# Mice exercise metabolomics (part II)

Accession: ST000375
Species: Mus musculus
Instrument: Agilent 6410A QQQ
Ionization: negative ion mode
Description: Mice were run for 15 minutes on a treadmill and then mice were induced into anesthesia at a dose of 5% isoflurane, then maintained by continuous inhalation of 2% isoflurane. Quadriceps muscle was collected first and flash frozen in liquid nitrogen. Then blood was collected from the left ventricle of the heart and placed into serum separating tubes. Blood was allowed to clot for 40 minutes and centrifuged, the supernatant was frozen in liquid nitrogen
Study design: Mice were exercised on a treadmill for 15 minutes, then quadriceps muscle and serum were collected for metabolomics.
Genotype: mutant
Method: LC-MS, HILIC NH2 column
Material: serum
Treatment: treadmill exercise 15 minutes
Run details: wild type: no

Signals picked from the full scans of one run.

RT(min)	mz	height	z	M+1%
11.21	131.083	1.1e3	-	-
11.24	342.024	1.0e3	-	-
11.28	112.052	8.8e2	-	-
11.33	268.802	9.6e2	-	-
11.33	209.072	8.4e2	-	-
11.36	327.018	9.6e2	-	-
11.36	240.116	8.3e2	-	-
11.39	240.115	8.4e2	-	-
11.41	285.098	2.1e3	-	-
11.41	1040.038	1.1e3	-	-
11.43	469.102	2.1e3	1	27
11.46	152.940	1.5e3	-	-
11.46	325.019	1.2e3	-	-
11.46	227.198	8.6e2	-	-
11.48	194.909	8.6e2	-	-
11.48	131.082	8.1e2	-	-
11.51	176.985	2.1e3	-	-
11.53	256.238	1.2e3	-	-
11.53	181.005	1.1e3	-	-
11.54	345.090	1.2e3	-	-
11.54	345.215	8.8e2	-	-
11.56	199.808	1.7e3	-	-
11.59	150.888	1.5e3	-	-
11.59	325.024	1.2e3	-	-
11.59	339.039	9.1e2	-	-
11.61	136.893	1.2e3	-	-
11.61	263.057	9.7e2	-	-
11.61	232.999	8.6e2	-	-
11.64	288.912	1.1e3	-	-
11.68	121.030	8.1e2	-	-
11.69	339.034	8.9e2	-	-
11.73	327.022	8.2e2	-	-
11.76	193.057	1.6e3	-	-
11.81	149.046	2.3e3	-	-
11.81	345.090	1.4e3	-	-
11.81	194.908	1.3e3	-	-
11.81	256.236	1.2e3	-	-
11.83	162.840	2.1e3	-	-
11.83	723.495	1.4e3	-	-
11.84	288.068	1.0e3	-	-
